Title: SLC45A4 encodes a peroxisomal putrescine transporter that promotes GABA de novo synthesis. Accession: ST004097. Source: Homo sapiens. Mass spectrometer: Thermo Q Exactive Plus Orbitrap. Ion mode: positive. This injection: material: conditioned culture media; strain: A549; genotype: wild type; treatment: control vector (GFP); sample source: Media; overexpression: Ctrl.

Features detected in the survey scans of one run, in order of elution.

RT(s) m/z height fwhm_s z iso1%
356 153.209 1.5e5 27 - -
356 130.142 7.2e4 26 - -
356 86.061 6.2e4 243 - -
356 238.165 5.5e4 17 - -
356 351.212 5.3e4 12 - -
356 338.048 5.1e4 3 - -
356 376.987 4.8e4 6 - -
356 457.116 4.4e4 6 - -
356 213.160 4.3e4 2 - -
356 460.275 4.1e4 4 - -
356 304.110 3.9e4 4 - -
356 521.169 1.5e5 8 - -
356 350.148 1.1e5 6 - -
356 336.052 1.1e5 7 - -
356 230.079 1.0e5 14 - -
356 588.958 9.5e4 12 - -
356 496.178 9.3e4 3 - -
356 759.266 8.2e4 5 - -
356 335.182 7.0e4 13 - -
356 195.114 7.0e4 14 - -
356 146.118 6.2e4 11 - -
356 153.102 5.6e4 7 - -
356 520.333 5.5e4 11 - -
356 304.284 5.4e4 21 - -
356 120.056 5.0e4 244 - -
356 530.116 4.9e4 3 - -
356 121.065 4.4e4 9 - -
356 337.074 4.1e4 5 - -
357 382.139 9.7e4 5 - -
357 157.170 8.4e4 43 - -
357 310.222 5.2e4 5 - -
357 297.020 5.1e4 3 - -
357 202.144 4.8e4 10 - -
357 170.137 4.7e4 13 - -
357 578.905 1.6e5 16 - -
357 139.050 1.6e5 49 - -
357 275.047 1.1e5 6 - -
357 396.166 9.0e4 4 - -
357 90.055 7.9e4 14 - -
357 179.064 5.9e4 11 - -
357 229.062 5.8e4 3 - -
357 441.152 5.3e4 4 - -
357 159.113 5.1e4 40 - -
357 650.395 4.6e4 4 - -
357 209.138 4.5e4 8 - -
357 328.212 4.4e4 5 - -
357 282.191 4.0e4 8 - -
357 94.066 3.9e4 8 - -
357 198.097 1.4e5 12 - -
357 269.018 1.0e5 14 - -
357 295.025 8.2e4 10 - -
357 573.935 7.4e4 15 - -
357 301.205 7.2e4 16 - -
357 562.343 5.8e4 10 - -
357 180.095 5.6e4 8 - -
357 183.051 5.0e4 9 - -
357 146.081 4.7e4 9 - -
357 296.100 4.6e4 6 - -
357 222.170 4.3e4 3 - -
357 342.212 4.3e4 3 - -
357 197.128 4.0e4 2 - -
357 166.098 4.0e4 6 - -
357 144.066 3.9e4 8 - -
358 139.061 1.9e5 59 - -
358 209.102 1.3e5 14 - -
358 234.170 8.4e4 15 - -
358 277.206 7.2e4 6 - -
358 145.134 4.6e4 13 - -
358 101.060 4.5e4 7 - -
358 272.171 4.2e4 2 - -
358 162.112 7.2e4 8 - -
358 162.076 6.1e4 10 - -
358 178.107 6.1e4 239 - -
358 200.128 6.0e4 16 - -
358 93.022 5.7e4 6 - -
358 182.139 5.7e4 9 - -
358 158.067 5.5e4 6 - -
358 158.118 5.0e4 8 - -
358 326.253 4.8e4 17 - -
358 224.128 1.2e5 47 - -
358 123.085 5.8e4 7 - -
358 161.165 4.7e4 45 - -
358 177.112 4.2e4 6 - -
359 181.139 6.0e4 13 - -
359 518.317 5.9e4 6 - -
359 82.053 5.1e4 6 - -
359 117.066 5.1e4 4 - -
359 168.102 4.7e4 10 - -
359 121.040 4.5e4 10 - -
359 116.107 8.6e4 15 - -
359 148.172 4.5e4 8 - -
359 592.390 4.3e4 5 - -
359 146.221 3.9e4 6 - -
359 253.128 7.1e4 12 - -
359 204.052 6.1e4 12 - -
359 113.046 5.9e4 9 - -
359 294.206 4.7e4 6 - -
359 155.076 4.6e4 10 - -
360 263.061 1.4e5 12 - -
360 89.054 6.9e4 11 - -
360 103.131 6.7e4 47 - -
360 143.056 6.0e4 12 - -
360 192.123 5.9e4 4 - -
360 194.154 4.4e4 6 - -
360 226.165 4.2e4 5 - -
360 267.180 4.2e4 4 - -
360 221.140 1.4e5 16 - -
360 141.041 1.2e5 10 - -
360 320.065 1.1e5 10 - -
360 180.087 8.1e4 14 - -
360 459.102 7.6e4 9 - -
360 259.072 6.8e4 5 - -
360 130.061 5.5e4 8 - -
360 614.938 5.4e4 4 - -
360 380.254 4.8e4 5 - -
360 385.090 4.7e4 12 - -
360 181.015 4.5e4 8 - -
360 345.231 4.4e4 15 - -
360 240.152 4.3e4 8 - -
360 178.072 4.3e4 5 - -
360 430.265 4.2e4 5 - -
360 237.144 4.2e4 7 - -
360 230.248 4.0e4 3 - -
360 332.183 3.8e4 4 - -
360 245.234 3.8e4 6 - -
360 202.084 1.5e5 15 - -
360 270.155 1.3e5 13 - -
360 144.040 1.3e5 8 - -
360 160.181 9.4e4 27 - -
360 227.089 5.7e4 3 - -
360 116.046 5.4e4 8 - -
360 474.291 5.2e4 5 - -
360 210.097 4.6e4 2 - -
360 224.186 4.3e4 5 - -
361 178.881 6.0e4 7 - -
361 252.188 4.3e4 2 - -
361 359.056 3.9e4 4 - -
361 256.014 3.8e4 3 - -
361 223.154 5.6e4 11 - -
361 188.128 5.3e4 14 - -
361 272.170 3.9e4 4 - -
361 248.170 9.6e4 56 - -
361 249.049 5.0e4 4 - -
361 218.033 4.9e4 9 - -
361 158.096 4.7e4 7 - -
361 146.109 3.9e4 4 - -
362 253.044 9.7e4 5 - -
362 187.058 9.2e4 6 - -
362 111.017 8.9e4 6 - -
362 197.968 8.3e4 6 - -
362 118.150 6.4e4 28 - -
362 178.022 6.0e4 5 - -
362 301.021 5.9e4 6 - -
362 196.023 5.1e4 6 - -
362 140.057 5.0e4 7 - -
362 155.118 5.0e4 10 - -
362 159.113 3.8e4 3 - -
362 205.033 9.4e4 7 - -
362 220.044 7.1e4 6 - -
362 153.102 4.4e4 5 - -
362 180.049 9.3e4 3 - -
362 182.978 8.5e4 3 - -
362 203.934 7.6e4 4 - -
362 254.005 6.1e4 3 - -
362 205.068 5.7e4 12 - -
363 422.988 5.2e4 2 - -
363 368.047 4.3e4 2 - -
363 124.097 4.0e4 5 - -
363 231.084 1.8e5 5 - -
364 275.110 1.4e5 3 - -
364 323.062 6.2e4 2 - -
364 153.200 4.3e4 3 - -
364 319.136 8.6e4 3 - -
364 241.973 8.0e4 3 - -
364 239.947 7.4e4 2 - -
364 363.162 5.6e4 2 - -
364 323.929 4.5e4 1 - -
364 619.882 1.8e5 4 - -
364 302.974 1.1e5 5 - -
364 157.083 9.9e4 10 - -
364 402.882 9.6e4 2 - -
364 546.885 9.5e4 2 - -
364 526.883 9.1e4 2 - -
364 237.967 7.3e4 3 - -
364 464.883 7.2e4 2 - -
364 224.881 7.2e4 2 - -
364 486.864 6.8e4 2 - -
364 223.008 5.1e4 2 - -
364 282.118 4.7e4 7 - -
364 215.978 4.3e4 2 - -
365 400.903 1.2e5 3 - -
365 358.918 1.1e5 3 - -
365 524.904 9.9e4 2 - -
365 340.882 9.2e4 2 - -
365 212.936 8.3e4 3 - -
365 139.011 2.1e5 3 - -
365 155.964 1.9e5 5 - -
365 156.088 1.8e5 11 - -
365 282.950 1.7e5 5 - -
365 241.116 1.1e5 5 - -
